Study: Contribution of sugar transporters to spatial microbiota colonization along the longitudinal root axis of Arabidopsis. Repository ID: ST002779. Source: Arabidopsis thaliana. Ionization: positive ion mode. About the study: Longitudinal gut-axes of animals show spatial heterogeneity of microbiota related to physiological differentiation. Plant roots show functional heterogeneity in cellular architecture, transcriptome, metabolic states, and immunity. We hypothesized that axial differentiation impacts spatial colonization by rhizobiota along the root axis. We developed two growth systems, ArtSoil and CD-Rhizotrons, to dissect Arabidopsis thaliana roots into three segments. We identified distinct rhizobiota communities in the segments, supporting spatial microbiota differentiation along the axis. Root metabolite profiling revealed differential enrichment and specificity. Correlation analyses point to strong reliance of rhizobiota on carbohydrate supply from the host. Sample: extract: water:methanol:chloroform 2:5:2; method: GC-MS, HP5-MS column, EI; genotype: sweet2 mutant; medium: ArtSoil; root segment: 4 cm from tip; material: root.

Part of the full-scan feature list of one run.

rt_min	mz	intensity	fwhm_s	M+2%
14.75	169.0	9.1e3	2	-
14.75	358.2	9.0e3	2	-
14.75	113.0	9.0e3	2	-
14.75	345.1	8.4e3	2	-
14.75	242.1	8.1e3	2	-
14.75	390.2	8.1e3	2	23
14.75	304.1	7.9e3	2	-
14.75	259.1	7.5e3	2	-
14.75	260.1	7.4e3	2	-
14.75	144.0	6.8e3	2	-
14.75	99.0	6.8e3	2	-
14.75	228.1	6.5e3	2	-
14.75	86.0	6.3e3	2	-
14.75	448.2	6.2e3	2	26
14.75	240.1	6.2e3	2	-
14.75	209.1	6.1e3	2	-
14.75	187.0	6.1e3	2	-
14.75	303.1	6.0e3	2	-
14.75	214.1	6.0e3	2	-
14.75	317.1	5.7e3	2	-
14.75	85.0	5.4e3	3	-
14.75	334.1	5.4e3	2	-
14.75	70.0	5.4e3	2	-
14.75	261.1	5.4e3	2	-
14.75	336.1	5.0e3	2	17
14.75	248.1	4.9e3	2	-
14.75	141.0	4.9e3	2	-
14.75	176.0	4.5e3	2	-
14.75	290.1	4.5e3	2	-
14.75	346.1	4.3e3	2	-
14.75	389.2	4.1e3	2	-
14.75	359.1	4.0e3	2	-
14.75	257.1	4.0e3	2	-
14.75	97.0	4.0e3	3	-
14.75	112.0	3.9e3	2	-
14.75	286.1	3.7e3	2	-
14.75	154.0	3.7e3	2	-
14.75	393.2	3.6e3	2	24
14.75	241.1	3.6e3	3	-
14.75	433.2	3.5e3	2	-
14.75	271.1	3.5e3	2	-
14.75	152.0	3.4e3	2	-
14.75	266.0	3.1e3	2	-
14.75	185.0	2.9e3	2	-
14.75	335.1	2.9e3	2	-
14.75	272.1	2.8e3	2	-
14.75	180.0	2.7e3	2	-
14.75	288.1	2.6e3	2	-
14.75	420.2	2.6e3	2	-
14.75	98.0	2.5e3	2	-
14.75	107.0	2.5e3	3	-
14.75	68.0	2.4e3	2	-
14.75	249.1	2.3e3	2	-
14.75	258.0	2.3e3	2	-
14.75	381.1	1.8e3	2	18
14.75	267.0	1.8e3	3	-
14.75	295.1	1.7e3	2	-
14.75	405.1	1.7e3	3	-
14.75	139.0	1.6e3	2	-
14.75	408.1	1.6e3	2	-
14.75	409.2	1.5e3	2	-
14.75	284.0	1.5e3	2	-
14.75	197.0	1.4e3	2	-
14.75	226.0	1.4e3	2	-
14.75	333.1	1.0e4	2	-
14.75	331.1	8.3e3	2	-
14.75	330.1	5.7e3	2	-
14.75	170.0	5.4e3	2	-
14.75	316.1	5.1e3	2	-
14.75	342.1	4.9e3	2	-
14.75	554.4	4.6e3	2	26
14.75	432.2	4.2e3	2	-
14.75	254.0	3.1e3	2	-
14.75	328.1	2.9e3	2	-
14.75	315.1	2.9e3	2	-
14.75	434.2	2.8e3	2	-
14.75	480.3	2.5e3	2	23
14.75	379.2	2.1e3	2	-
14.75	237.0	2.1e3	2	-
14.75	523.3	2.1e3	2	-
14.75	347.1	2.1e3	2	-
14.75	289.1	2.0e3	2	-
14.75	351.1	1.9e3	2	19
14.75	184.0	1.8e3	2	-
14.75	421.2	1.7e3	2	-
14.75	227.1	1.7e3	2	-
14.75	363.2	1.5e3	3	-
14.75	423.2	1.5e3	2	-
14.75	406.1	1.4e3	2	-
14.75	166.0	1.4e3	2	-
14.75	435.1	1.3e3	2	-
14.75	287.0	1.2e3	2	-
14.76	213.0	1.2e3	2	-
14.80	317.2	9.7e3	2	-
14.80	156.1	9.4e3	2	-
14.80	313.2	1.9e3	2	-
14.81	188.0	6.4e3	2	-
14.81	429.2	1.3e3	2	-
14.81	428.2	2.3e3	1	-
14.81	403.2	1.5e3	2	-
14.81	518.3	4.0e3	2	26
14.82	273.1	2.3e3	2	-
14.82	406.1	1.6e3	2	-
14.82	271.0	1.4e3	3	-
14.82	289.0	1.2e3	2	-
14.82	303.1	5.1e3	2	-
14.82	154.1	4.1e3	2	-
14.82	254.1	1.6e3	2	-
14.82	185.0	1.5e3	3	-
14.82	276.0	1.2e3	2	-
14.82	258.0	1.5e3	2	-
14.82	272.1	1.4e3	3	-
14.83	361.1	1.2e3	2	-
14.83	110.0	2.5e3	2	-
14.88	299.2	5.7e3	2	-
14.89	294.1	1.6e3	2	-
14.90	293.1	4.5e3	2	-
14.90	128.0	2.4e3	3	-
14.90	324.1	2.0e3	2	-
14.90	232.1	3.2e3	2	-
14.90	96.0	2.8e3	4	-
14.90	106.0	2.3e3	4	-
14.90	174.0	2.2e3	2	-
14.90	142.0	2.1e3	3	-
14.90	249.0	2.1e3	2	21
14.90	270.1	2.0e3	2	-
14.90	178.0	1.9e3	2	-
14.90	303.1	1.5e3	2	-
14.90	317.1	1.4e3	2	-
14.90	141.0	1.4e3	3	-
14.90	154.0	1.3e3	3	-
14.90	228.1	1.3e3	2	-
14.90	190.0	7.7e3	2	-
14.90	101.0	7.0e3	2	-
14.90	83.0	4.2e3	2	-
14.90	243.1	3.9e3	3	-
14.90	173.0	3.9e3	2	-
14.90	246.1	3.5e3	2	-
14.90	115.0	3.1e3	3	-
14.90	216.1	3.0e3	2	-
14.90	114.0	2.7e3	2	-
14.90	259.1	2.5e3	2	-
14.90	331.1	2.4e3	2	-
14.90	187.0	2.2e3	2	-
14.90	196.0	1.5e3	2	-
14.90	200.0	1.3e3	2	-
14.90	156.0	1.3e3	3	-
14.90	260.1	1.2e3	2	-
14.91	230.1	1.1e4	2	-
14.91	130.0	9.5e3	2	-
14.91	100.0	8.8e3	3	-
14.91	163.1	8.0e3	2	12
14.91	221.1	8.0e3	2	18
14.91	231.1	7.7e3	2	-
14.91	214.1	6.6e3	2	-
14.91	177.0	6.4e3	2	-
14.91	143.0	6.2e3	2	-
14.91	234.1	6.1e3	2	-
14.91	172.0	6.0e3	2	-
14.91	268.1	6.0e3	2	-
14.91	203.0	5.9e3	2	-
14.91	306.1	5.5e3	2	-
14.91	202.1	4.9e3	3	-
14.91	278.1	4.8e3	2	-
14.91	102.1	4.8e3	2	-
14.91	376.1	4.4e3	2	16
14.91	274.1	4.4e3	2	-
14.91	175.0	4.4e3	2	-
14.91	337.1	4.1e3	2	21
14.91	300.1	4.0e3	2	-
14.91	169.0	3.7e3	2	-
14.91	244.1	3.5e3	2	-
14.91	245.1	3.5e3	2	-
14.91	242.1	3.3e3	2	-
14.91	302.1	3.1e3	2	-
14.91	279.1	3.1e3	2	-
14.91	344.1	3.0e3	2	25
14.91	247.1	2.8e3	2	-
14.91	273.1	2.8e3	2	-
14.91	215.1	2.7e3	2	-
14.91	269.1	2.7e3	2	-
14.91	365.1	2.6e3	2	21
14.91	332.1	2.6e3	2	-
14.91	97.0	2.3e3	3	-
14.91	275.1	2.2e3	2	-
14.91	262.0	2.1e3	2	-
14.91	113.0	2.1e3	3	-
14.91	304.0	2.0e3	2	-
14.91	342.1	1.9e3	2	-
14.91	374.1	1.9e3	2	-
14.91	88.0	1.9e3	2	-
14.91	210.0	1.7e3	2	-
14.91	265.0	1.5e3	2	-
14.91	182.0	1.4e3	2	-
14.91	170.0	1.4e3	2	-
14.91	144.0	1.3e3	2	-
14.91	316.0	1.3e3	2	-
14.91	343.1	1.2e3	2	-
14.91	480.2	1.2e3	2	-
14.91	364.2	1.2e3	2	-
